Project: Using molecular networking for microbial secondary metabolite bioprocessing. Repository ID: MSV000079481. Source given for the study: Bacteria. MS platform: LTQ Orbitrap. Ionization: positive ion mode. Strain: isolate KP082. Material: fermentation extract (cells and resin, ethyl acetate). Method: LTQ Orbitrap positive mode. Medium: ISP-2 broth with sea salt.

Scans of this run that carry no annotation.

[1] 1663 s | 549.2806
"M/Z","RelativeIntensity %"
"265.082","100.0"
"237.087","23.6"
"273.818","23.2"
"204.231","15.7"
"204.146","3.8"
"448.005","3.8"
"284.078","3.4"
"329.148","3.3"
"321.361","2.4"
"199.113","2.4"

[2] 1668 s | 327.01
"M/Z","RelativeIntensity %"
"251.000","100.0"
"174.992","28.0"
"204.230","12.0"
"98.984","6.7"
"284.076","3.3"
"252.007","3.0"
"273.819","2.9"
"204.146","2.7"
"199.118","2.3"
"272.272","2.2"

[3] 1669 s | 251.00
"M/Z","RelativeIntensity %"
"174.992","100.0"
"98.984","73.6"
"204.232","40.0"
"204.147","7.6"
"199.115","6.6"
"213.945","5.5"
"191.161","5.4"
"174.069","5.2"
"64.951","5.2"
"174.073","5.2"

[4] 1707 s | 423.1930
"M/Z","RelativeIntensity %"
"279.174","100.0"
"301.156","41.1"
"133.065","23.3"
"280.178","14.3"
"273.819","12.0"
"204.228","8.7"
"319.167","6.0"
"302.160","5.4"
"342.183","5.0"
"239.149","4.2"

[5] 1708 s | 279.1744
"M/Z","RelativeIntensity %"
"133.065","100.0"
"273.818","24.0"
"204.232","14.2"
"204.243","5.1"
"173.096","4.8"
"134.069","4.8"
"204.222","4.7"
"204.148","3.7"
"260.707","3.5"
"252.004","3.0"

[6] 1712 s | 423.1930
"M/Z","RelativeIntensity %"
"279.174","100.0"
"301.156","38.6"
"133.065","23.0"
"280.177","16.7"
"273.818","15.4"
"204.230","11.6"
"302.159","6.4"
"319.166","5.7"
"239.149","5.3"
"240.152","4.5"

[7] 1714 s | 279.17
"M/Z","RelativeIntensity %"
"133.065","100.0"
"149.023","96.8"
"173.096","19.5"
"273.818","18.7"
"167.034","14.1"
"204.230","13.6"
"261.163","6.9"
"205.086","6.7"
"134.068","4.5"
"145.101","3.5"

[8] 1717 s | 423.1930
"M/Z","RelativeIntensity %"
"279.174","100.0"
"301.156","40.6"
"133.065","25.2"
"273.818","21.0"
"204.227","19.1"
"280.178","16.9"
"302.160","7.5"
"319.166","5.9"
"239.149","5.8"
"240.152","5.4"

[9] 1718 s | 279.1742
"M/Z","RelativeIntensity %"
"133.065","100.0"
"273.818","60.5"
"204.229","41.4"
"204.146","9.4"
"134.069","8.4"
"173.096","8.0"
"264.106","8.0"
"199.113","7.2"
"265.723","6.5"
"98.126","6.2"

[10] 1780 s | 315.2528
"M/Z","RelativeIntensity %"
"259.190","100.0"
"203.127","40.5"
"185.117","10.9"
"139.112","2.8"

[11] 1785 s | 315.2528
"M/Z","RelativeIntensity %"
"259.190","100.0"
"203.127","45.4"
"185.117","14.0"
"139.112","3.8"

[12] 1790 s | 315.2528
"M/Z","RelativeIntensity %"
"259.190","100.0"
"203.127","40.0"
"185.117","10.6"
"139.112","2.5"

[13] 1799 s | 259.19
"M/Z","RelativeIntensity %"
"259.190","100.0"
"203.127","35.0"
"204.231","21.8"
"185.117","9.6"
"199.128","5.7"
"252.021","4.4"
"204.146","4.2"
"163.114","2.7"
"140.923","2.6"
"204.934","2.6"

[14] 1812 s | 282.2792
"M/Z","RelativeIntensity %"
"265.252","100.0"
"247.241","85.9"
"273.818","16.1"
"204.231","12.0"
"266.255","6.4"
"163.148","5.7"
"177.163","5.2"
"149.132","4.9"
"248.245","4.8"
"175.075","3.7"

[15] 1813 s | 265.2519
"M/Z","RelativeIntensity %"
"247.241","100.0"
"204.224","55.8"
"204.139","11.6"
"199.118","9.0"
"220.012","7.8"
"132.825","7.0"
"225.837","7.0"
"129.956","6.8"
"163.147","6.6"
"186.897","6.3"

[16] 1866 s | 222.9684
"M/Z","RelativeIntensity %"
"160.976","100.0"
"204.224","41.0"
"98.984","10.9"
"125.000","8.4"
"204.140","8.2"
"108.972","5.4"
"133.138","5.2"
"108.025","5.2"
"121.023","5.1"
"136.922","4.7"

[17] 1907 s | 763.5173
"M/Z","RelativeIntensity %"
"507.276","100.0"
"763.515","39.8"
"273.818","31.5"
"204.224","23.1"
"508.279","18.0"
"463.250","11.1"
"645.141","8.7"
"448.018","7.2"
"329.154","6.0"
"284.077","5.9"

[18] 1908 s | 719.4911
"M/Z","RelativeIntensity %"
"463.250","100.0"
"273.818","37.3"
"204.225","26.6"
"464.254","22.7"
"719.490","21.2"
"419.225","8.2"
"645.151","7.8"
"284.079","7.2"
"252.013","6.0"
"264.104","6.0"

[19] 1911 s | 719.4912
"M/Z","RelativeIntensity %"
"463.250","100.0"
"273.818","27.9"
"719.489","24.2"
"204.223","20.6"
"464.253","20.6"
"631.439","8.3"
"645.155","7.3"
"419.224","6.9"
"448.028","4.7"
"329.168","4.2"

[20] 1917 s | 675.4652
"M/Z","RelativeIntensity %"
"419.224","100.0"
"273.820","26.8"
"675.463","26.6"
"204.225","21.8"
"420.227","18.6"
"375.199","8.0"
"645.151","6.4"
"587.409","6.4"
"284.078","4.7"
"329.158","3.8"

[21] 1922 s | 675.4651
"M/Z","RelativeIntensity %"
"419.224","100.0"
"273.818","33.4"
"675.462","26.1"
"204.225","23.5"
"420.228","13.0"
"284.078","6.7"
"645.150","6.2"
"375.196","6.2"
"587.412","5.9"
"204.141","4.9"

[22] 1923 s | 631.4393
"M/Z","RelativeIntensity %"
"375.198","100.0"
"273.818","28.7"
"204.224","23.0"
"376.201","12.5"
"631.438","7.7"
"331.172","6.6"
"543.386","6.6"
"329.162","5.1"
"204.140","4.8"
"284.078","4.7"

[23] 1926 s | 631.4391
"M/Z","RelativeIntensity %"
"375.198","100.0"
"273.818","23.5"
"204.226","18.7"
"376.201","12.9"
"631.436","7.3"
"543.387","6.7"
"331.172","5.1"
"284.077","4.7"
"349.183","3.9"
"265.760","3.7"

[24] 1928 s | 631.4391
"M/Z","RelativeIntensity %"
"631.437","100.0"
"375.198","65.6"
"273.818","26.2"
"204.226","18.5"
"376.202","11.8"
"264.104","5.2"
"331.173","4.8"
"543.384","4.5"
"204.142","4.3"
"329.162","4.1"

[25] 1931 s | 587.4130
"M/Z","RelativeIntensity %"
"331.172","100.0"
"273.818","40.5"
"204.227","31.3"
"332.176","12.8"
"587.414","9.6"
"284.078","9.4"
"499.359","7.2"
"448.018","6.7"
"252.011","5.9"
"264.103","5.9"

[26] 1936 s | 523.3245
"M/Z","RelativeIntensity %"
"463.302","100.0"
"365.265","24.8"
"464.305","24.2"
"403.281","9.1"
"273.817","5.2"
"366.269","4.4"
"204.225","4.3"
"404.284","2.1"
"381.298","2.0"

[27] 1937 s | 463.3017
"M/Z","RelativeIntensity %"
"403.281","100.0"
"404.284","23.6"
"273.818","14.0"
"381.298","11.3"
"204.231","10.5"
"204.222","3.8"
"329.159","3.0"
"448.020","2.4"
"284.078","2.3"
"252.012","2.2"

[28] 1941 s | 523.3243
"M/Z","RelativeIntensity %"
"463.302","100.0"
"464.306","26.0"
"365.265","24.9"
"273.818","9.3"
"403.281","8.4"
"204.228","8.1"
"284.267","3.4"
"366.269","2.9"
"404.285","2.6"
"283.263","2.5"

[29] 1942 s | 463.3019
"M/Z","RelativeIntensity %"
"403.281","100.0"
"273.818","31.8"
"204.232","19.7"
"404.284","19.5"
"381.299","10.2"
"329.158","6.2"
"204.223","5.8"
"448.024","5.4"
"204.250","4.9"
"252.011","4.8"

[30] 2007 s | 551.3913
"M/Z","RelativeIntensity %"
"439.265","100.0"
"327.140","25.4"
"440.268","20.3"
"328.144","3.6"
"204.229","3.5"
"215.016","2.8"

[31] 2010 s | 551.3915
"M/Z","RelativeIntensity %"
"439.265","100.0"
"327.141","25.1"
"440.269","19.5"
"215.016","3.6"
"204.229","2.7"
"328.144","2.5"

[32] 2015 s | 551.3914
"M/Z","RelativeIntensity %"
"439.265","100.0"
"327.141","25.5"
"440.269","19.4"
"328.144","3.1"
"215.016","3.1"
"273.818","2.7"
"204.226","2.2"

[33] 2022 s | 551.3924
"M/Z","RelativeIntensity %"
"439.265","100.0"
"327.140","24.1"
"440.268","22.2"
"328.144","3.5"
"215.016","3.2"
"273.817","2.8"
"204.228","2.1"
"441.271","2.1"

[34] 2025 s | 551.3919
"M/Z","RelativeIntensity %"
"439.265","100.0"
"327.140","23.1"
"440.268","21.6"
"328.144","3.6"
"215.016","2.8"
"204.228","2.3"
"441.271","2.3"

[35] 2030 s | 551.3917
"M/Z","RelativeIntensity %"
"439.265","100.0"
"440.268","24.1"
"327.140","22.2"
"273.817","4.5"
"328.144","3.7"
"204.227","3.0"
"441.271","2.9"
"215.016","2.3"

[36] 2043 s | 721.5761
"M/Z","RelativeIntensity %"
"397.273","100.0"
"273.818","62.9"
"204.227","45.5"
"398.277","17.7"
"645.157","14.9"
"284.077","12.0"
"264.103","10.9"
"199.123","10.9"
"265.871","8.3"
"204.142","8.1"

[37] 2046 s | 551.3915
"M/Z","RelativeIntensity %"
"439.265","100.0"
"327.140","24.9"
"440.269","21.8"
"273.817","14.1"
"204.226","10.6"
"215.016","3.4"
"328.144","3.2"
"448.024","2.2"

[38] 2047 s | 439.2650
"M/Z","RelativeIntensity %"
"327.140","100.0"
"273.817","20.7"
"215.015","20.6"
"204.231","13.5"
"328.143","11.7"
"329.166","3.5"
"252.018","3.2"
"204.243","3.0"
"284.078","3.0"
"204.222","2.8"

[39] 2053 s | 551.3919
"M/Z","RelativeIntensity %"
"439.266","100.0"
"327.141","23.4"
"440.270","19.5"
"273.818","17.8"
"204.229","15.1"
"284.079","3.0"
"328.144","2.9"
"204.145","2.8"
"215.016","2.7"
"252.016","2.6"

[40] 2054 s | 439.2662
"M/Z","RelativeIntensity %"
"327.141","100.0"
"273.818","30.9"
"204.228","22.5"
"215.016","21.0"
"328.144","13.6"
"284.078","6.4"
"329.163","5.5"
"252.018","3.9"
"264.104","3.9"
"219.892","3.5"

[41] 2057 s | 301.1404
"M/Z","RelativeIntensity %"
"189.016","100.0"
"171.005","24.0"
"204.229","21.3"
"273.818","5.5"
"271.975","5.0"
"252.022","4.7"
"272.327","4.0"
"284.078","3.8"
"273.049","3.7"
"272.121","3.6"

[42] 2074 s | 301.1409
"M/Z","RelativeIntensity %"
"189.016","100.0"
"273.818","58.9"
"204.228","44.3"
"171.005","15.6"
"252.028","10.7"
"284.078","9.5"
"264.104","8.8"
"190.019","6.8"
"199.133","6.3"
"138.072","5.9"

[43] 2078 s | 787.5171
"M/Z","RelativeIntensity %"
"503.246","100.0"
"273.818","49.2"
"787.517","37.5"
"504.246","19.4"
"645.196","10.2"
"252.030","7.8"
"284.078","7.4"
"329.180","6.8"
"265.847","5.4"
"265.801","5.3"

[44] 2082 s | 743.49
"M/Z","RelativeIntensity %"
"459.219","100.0"
"273.818","66.1"
"204.229","47.9"
"743.487","23.5"
"284.077","14.8"
"329.186","14.7"
"460.221","14.3"
"645.201","12.3"
"252.033","8.9"
"204.144","8.1"

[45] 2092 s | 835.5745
"M/Z","RelativeIntensity %"
"551.302","100.0"
"835.572","60.5"
"552.305","20.0"
"273.817","8.3"
"507.276","7.6"
"645.205","6.7"
"652.023","5.9"
"284.077","5.7"
"252.035","5.6"
"747.520","5.2"

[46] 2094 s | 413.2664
"M/Z","RelativeIntensity %"
"301.140","100.0"
"273.818","46.0"
"204.227","35.6"
"302.143","14.4"
"284.079","8.4"
"189.015","7.6"
"204.142","7.4"
"329.184","6.7"
"199.137","6.2"
"252.032","6.2"

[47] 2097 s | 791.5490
"M/Z","RelativeIntensity %"
"507.276","100.0"
"791.546","40.5"
"508.280","24.0"
"463.250","9.7"
"645.206","5.0"
"703.495","4.4"
"273.818","3.8"
"329.186","3.6"
"419.227","3.5"
"284.078","3.5"

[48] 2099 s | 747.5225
"M/Z","RelativeIntensity %"
"463.250","100.0"
"747.520","28.7"
"273.818","23.3"
"464.252","21.5"
"204.227","19.0"
"659.469","7.6"
"645.188","5.6"
"419.222","4.8"
"448.049","4.5"
"284.078","4.2"

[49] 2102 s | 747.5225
"M/Z","RelativeIntensity %"
"463.250","100.0"
"747.520","34.3"
"464.254","19.5"
"273.817","16.7"
"204.226","14.1"
"659.466","7.8"
"419.225","6.3"
"645.172","4.3"
"252.021","4.0"
"329.169","2.9"

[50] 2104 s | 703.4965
"M/Z","RelativeIntensity %"
"419.224","100.0"
"273.818","26.1"
"703.494","25.7"
"204.225","20.2"
"420.229","14.3"
"615.442","8.0"
"645.170","6.7"
"652.089","5.5"
"284.077","5.4"
"375.199","4.7"

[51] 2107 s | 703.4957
"M/Z","RelativeIntensity %"
"419.224","100.0"
"703.494","31.0"
"273.817","19.4"
"420.228","16.3"
"204.229","14.5"
"375.197","9.0"
"615.441","6.8"
"645.181","4.7"
"252.025","4.2"
"652.040","3.7"

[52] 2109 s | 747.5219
"M/Z","RelativeIntensity %"
"463.250","100.0"
"747.520","36.2"
"204.224","32.7"
"464.255","22.8"
"273.818","11.4"
"329.166","9.7"
"419.222","8.5"
"204.139","8.4"
"645.165","7.6"
"272.014","6.8"

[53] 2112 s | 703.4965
"M/Z","RelativeIntensity %"
"419.223","100.0"
"703.493","27.3"
"273.817","21.4"
"204.228","17.3"
"420.227","16.2"
"615.440","7.8"
"375.197","7.1"
"645.160","5.4"
"284.078","5.0"
"204.144","4.2"

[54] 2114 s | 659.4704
"M/Z","RelativeIntensity %"
"375.198","100.0"
"273.817","17.4"
"659.467","16.3"
"376.202","14.2"
"204.231","14.0"
"571.415","9.2"
"331.171","7.1"
"349.182","4.4"
"645.154","4.1"
"329.159","3.7"

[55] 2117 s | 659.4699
"M/Z","RelativeIntensity %"
"375.198","100.0"
"273.818","19.8"
"659.468","16.7"
"376.201","15.1"
"204.227","14.2"
"571.415","9.0"
"331.172","5.4"
"645.158","5.4"
"284.078","4.0"
"204.142","3.8"

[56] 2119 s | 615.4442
"M/Z","RelativeIntensity %"
"331.172","100.0"
"273.818","38.0"
"204.229","29.4"
"332.174","13.3"
"615.443","11.7"
"527.391","7.7"
"284.076","7.3"
"329.153","6.7"
"448.016","6.3"
"204.145","6.1"

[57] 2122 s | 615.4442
"M/Z","RelativeIntensity %"
"331.172","100.0"
"273.818","33.3"
"204.228","25.0"
"332.176","15.6"
"615.441","7.6"
"305.157","6.1"
"204.144","5.8"
"329.156","5.3"
"448.017","5.1"
"284.077","4.8"

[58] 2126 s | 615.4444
"M/Z","RelativeIntensity %"
"331.171","100.0"
"204.228","40.8"
"332.174","13.8"
"273.817","9.9"
"615.435","9.2"
"284.080","9.0"
"527.387","8.7"
"272.755","7.6"
"447.995","7.4"
"272.128","6.4"

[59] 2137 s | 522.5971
"M/Z","RelativeIntensity %"
"298.346","100.0"
"270.315","86.5"
"204.231","30.9"
"299.350","17.9"
"463.302","16.3"
"271.318","15.9"
"505.407","15.5"
"273.818","7.5"
"204.146","7.0"
"272.201","6.7"

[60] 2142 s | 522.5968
"M/Z","RelativeIntensity %"
"298.346","100.0"
"270.315","82.8"
"273.818","55.8"
"204.233","45.1"
"463.302","19.4"
"299.349","19.0"
"329.144","11.9"
"284.078","11.0"
"264.104","10.2"
"204.149","8.6"

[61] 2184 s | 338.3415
"M/Z","RelativeIntensity %"
"321.314","100.0"
"303.304","66.3"
"273.817","16.3"
"204.235","14.7"
"322.318","10.6"
"304.307","9.3"
"254.247","6.6"
"268.263","5.3"
"163.148","4.3"
"149.132","4.1"

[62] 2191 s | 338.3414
"M/Z","RelativeIntensity %"
"321.314","100.0"
"303.304","69.2"
"322.318","30.2"
"304.307","20.7"
"273.818","10.5"
"204.237","7.8"
"254.247","6.1"
"240.232","6.0"
"282.279","5.2"
"268.263","5.1"

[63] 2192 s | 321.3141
"M/Z","RelativeIntensity %"
"303.304","100.0"
"273.817","36.6"
"204.236","28.8"
"304.307","11.2"
"284.078","6.5"
"251.999","6.3"
"199.110","4.8"
"264.103","4.6"
"265.721","4.5"
"177.163","4.4"

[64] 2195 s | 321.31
"M/Z","RelativeIntensity %"
"303.304","100.0"
"273.818","29.6"
"204.240","18.8"
"284.078","6.6"
"204.230","6.5"
"204.155","5.4"
"252.010","4.6"
"199.118","4.2"
"265.725","3.7"
"121.965","3.4"

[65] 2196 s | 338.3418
"M/Z","RelativeIntensity %"
"321.314","100.0"
"303.303","64.7"
"322.317","26.1"
"304.307","17.9"
"204.238","8.6"
"254.247","6.5"
"268.263","5.3"
"240.231","4.8"
"149.132","4.5"
"226.216","4.3"

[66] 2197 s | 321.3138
"M/Z","RelativeIntensity %"
"303.303","100.0"
"273.818","46.5"
"204.235","38.3"
"304.306","13.9"
"264.102","7.9"
"284.078","7.9"
"252.007","7.3"
"199.117","6.2"
"141.830","5.2"
"110.878","5.1"

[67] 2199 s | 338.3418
"M/Z","RelativeIntensity %"
"321.314","100.0"
"303.304","68.6"
"322.317","30.9"
"304.307","18.1"
"273.818","17.4"
"204.235","13.1"
"240.232","5.7"
"254.247","5.6"
"226.215","5.0"
"268.262","5.0"

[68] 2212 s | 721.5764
"M/Z","RelativeIntensity %"
"397.273","100.0"
"273.818","66.3"
"204.234","49.8"
"645.095","18.1"
"264.103","10.9"
"204.151","10.3"
"398.276","10.1"
"329.130","10.0"
"251.989","9.5"
"447.982","8.5"

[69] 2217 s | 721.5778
"M/Z","RelativeIntensity %"
"397.273","100.0"
"273.820","59.0"
"204.236","45.6"
"398.276","17.5"
"645.120","14.3"
"329.146","10.7"
"284.077","10.3"
"273.806","10.0"
"418.348","9.5"
"448.004","8.4"

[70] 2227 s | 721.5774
"M/Z","RelativeIntensity %"
"397.273","100.0"
"273.817","54.2"
"204.235","40.1"
"398.275","19.2"
"645.111","12.2"
"329.138","9.7"
"264.103","9.0"
"447.996","8.3"
"447.964","8.2"
"204.150","8.2"

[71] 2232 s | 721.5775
"M/Z","RelativeIntensity %"
"397.274","100.0"
"273.818","59.7"
"204.233","46.4"
"645.148","15.6"
"398.275","11.2"
"204.148","8.6"
"265.836","7.7"
"447.927","7.2"
"199.119","7.2"
"354.101","6.7"

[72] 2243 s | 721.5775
"M/Z","RelativeIntensity %"
"397.273","100.0"
"273.818","56.5"
"204.234","37.7"
"398.277","12.9"
"645.151","10.7"
"252.012","8.7"
"284.078","8.6"
"448.016","8.1"
"264.104","7.2"
"204.067","6.7"

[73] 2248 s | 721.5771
"M/Z","RelativeIntensity %"
"397.273","100.0"
"273.817","59.6"
"204.232","40.5"
"645.139","17.1"
"398.275","17.0"
"448.013","11.0"
"284.078","10.3"
"264.103","9.9"
"418.337","7.8"
"204.148","7.6"

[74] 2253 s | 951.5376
"M/Z","RelativeIntensity %"
"919.510","100.0"
"273.818","61.9"
"920.512","49.9"
"673.241","48.2"
"645.118","17.3"
"641.213","16.4"
"674.242","12.6"
"448.000","12.6"
"251.999","10.4"
"329.142","9.4"

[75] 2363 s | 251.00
"M/Z","RelativeIntensity %"
"174.992","100.0"
"98.984","75.9"
"204.231","16.3"
"204.147","3.7"
"199.117","2.9"
"216.020","2.3"
"178.129","2.2"
"125.099","2.2"
"117.153","2.2"
"226.286","2.1"

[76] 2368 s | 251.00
"M/Z","RelativeIntensity %"
"174.992","100.0"
"98.984","70.8"
"204.232","17.1"
"204.148","3.3"
"199.099","2.4"
"167.107","2.1"
"186.912","2.0"

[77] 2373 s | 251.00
"M/Z","RelativeIntensity %"
"174.992","100.0"
"98.984","74.6"
"204.233","16.4"
"116.994","4.1"
"204.149","3.5"
"216.016","2.6"
"245.070","2.4"
"87.087","2.0"
"175.161","2.0"

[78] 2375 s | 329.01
"M/Z","RelativeIntensity %"
"252.997","100.0"
"251.000","56.8"
"174.992","34.9"
"176.989","14.6"
"98.984","13.0"
"252.004","9.5"
"273.818","8.8"
"204.230","7.7"

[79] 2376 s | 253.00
"M/Z","RelativeIntensity %"
"98.984","100.0"
"174.992","60.5"
"176.989","57.5"
"204.231","27.7"
"204.147","5.5"
"115.118","4.3"
"155.813","4.0"
"164.879","3.5"
"185.916","3.5"
"90.973","3.4"

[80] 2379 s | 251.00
"M/Z","RelativeIntensity %"
"174.992","100.0"
"98.984","76.2"
"204.233","16.3"
"204.147","3.2"
"71.053","2.4"
"153.802","2.3"
"200.820","2.3"
"161.948","2.1"
"238.008","2.1"
"63.903","2.1"

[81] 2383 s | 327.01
"M/Z","RelativeIntensity %"
"251.000","100.0"
"174.992","29.2"
"98.984","10.2"
"273.818","6.6"
"204.233","5.2"

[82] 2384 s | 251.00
"M/Z","RelativeIntensity %"
"174.992","100.0"
"98.984","74.2"
"204.234","15.6"
"204.150","3.8"
"193.004","3.0"
"199.109","2.7"
"202.001","2.3"
"62.093","2.0"
"109.031","2.0"

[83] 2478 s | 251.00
"M/Z","RelativeIntensity %"
"174.992","100.0"
"98.984","71.9"
"204.229","14.1"
"199.097","2.8"
"204.144","2.4"
"193.003","2.4"
"116.995","2.1"

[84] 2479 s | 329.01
"M/Z","RelativeIntensity %"
"252.997","100.0"
"251.000","50.3"
"174.992","33.1"
"176.989","14.7"
"98.984","13.2"
"273.818","8.3"
"204.229","7.2"
"252.004","6.9"

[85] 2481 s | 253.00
"M/Z","RelativeIntensity %"
"98.984","100.0"
"176.989","60.4"
"174.992","57.9"
"204.230","25.0"
"204.145","5.2"
"175.995","4.3"
"199.099","4.1"
"125.137","4.0"
"224.795","3.8"
"216.109","3.6"

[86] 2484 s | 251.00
"M/Z","RelativeIntensity %"
"174.992","100.0"
"98.984","73.9"
"204.228","13.8"
"204.143","2.9"
"199.103","2.0"
"199.958","2.0"

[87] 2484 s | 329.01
"M/Z","RelativeIntensity %"
"252.997","100.0"
"251.000","57.1"
"174.992","34.9"
"176.989","18.0"
"98.984","15.5"
"273.818","9.5"
"204.228","7.0"
"252.003","6.7"

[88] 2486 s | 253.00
"M/Z","RelativeIntensity %"
"98.984","100.0"
"174.992","71.1"
"176.989","68.8"
"204.228","25.8"
"204.143","7.0"
"166.001","4.4"
"192.933","3.8"
"237.230","3.7"
"180.091","3.6"
"245.140","3.6"

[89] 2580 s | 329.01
"M/Z","RelativeIntensity %"
"252.997","100.0"
"251.000","53.1"
"174.992","33.1"
"98.984","15.1"
"176.989","14.6"
"273.818","7.3"
"252.004","7.0"
"204.226","6.4"

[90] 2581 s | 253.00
"M/Z","RelativeIntensity %"
"98.984","100.0"
"176.989","63.7"
"174.992","62.3"
"204.229","25.0"
"175.996","5.8"
"204.145","5.4"
"199.115","4.3"
"217.751","3.7"
"232.293","3.5"
"181.001","3.5"

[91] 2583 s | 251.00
"M/Z","RelativeIntensity %"
"174.992","100.0"
"98.984","70.7"
"204.228","13.4"
"193.002","2.4"
"204.143","2.3"
"223.794","2.2"

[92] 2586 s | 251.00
"M/Z","RelativeIntensity %"
"174.992","100.0"
"98.984","76.9"
"204.232","13.8"
"193.003","3.3"
"199.118","3.0"
"204.148","2.9"
"216.017","2.6"
"149.036","2.1"

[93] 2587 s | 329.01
"M/Z","RelativeIntensity %"
"252.997","100.0"
"251.000","56.0"
"174.992","32.7"
"176.989","16.4"
"98.984","13.1"
"273.818","8.1"
"204.230","6.3"
"252.003","4.5"

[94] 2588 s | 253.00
"M/Z","RelativeIntensity %"
"98.984","100.0"
"176.989","64.1"
"174.992","63.8"
"204.228","27.3"
"199.125","5.2"
"175.995","4.7"
"89.048","3.6"
"121.850","3.5"
"193.003","3.5"
"202.000","3.4"

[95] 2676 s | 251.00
"M/Z","RelativeIntensity %"
"174.992","100.0"
"98.984","78.3"
"204.234","15.4"
"199.112","3.1"
"204.150","2.9"
"216.017","2.5"
"183.904","2.1"

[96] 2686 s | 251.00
"M/Z","RelativeIntensity %"
"174.992","100.0"
"98.984","69.1"
"204.230","14.3"
"111.996","2.6"
"204.144","2.1"
"234.195","2.1"

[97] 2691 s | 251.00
"M/Z","RelativeIntensity %"
"174.992","100.0"
"98.984","80.1"
"204.230","16.0"
"204.145","3.3"
"228.996","2.4"

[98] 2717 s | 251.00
"M/Z","RelativeIntensity %"
"174.992","100.0"
"98.984","71.2"
"204.232","15.1"
"199.120","3.2"
"193.004","2.4"

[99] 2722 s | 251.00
"M/Z","RelativeIntensity %"
"174.992","100.0"
"98.984","72.6"
"204.231","15.3"
"199.122","2.9"
"204.147","2.6"
"216.017","2.2"

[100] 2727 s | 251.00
"M/Z","RelativeIntensity %"
"174.992","100.0"
"98.984","71.1"
"204.230","13.1"
"193.003","3.2"
"199.116","2.3"
"204.146","2.1"
"115.927","2.0"

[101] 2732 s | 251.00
"M/Z","RelativeIntensity %"
"174.992","100.0"
"98.984","79.4"
"204.234","14.8"
"193.003","2.7"
"216.018","2.4"
"70.934","2.1"
"175.160","2.1"
"241.041","2.1"
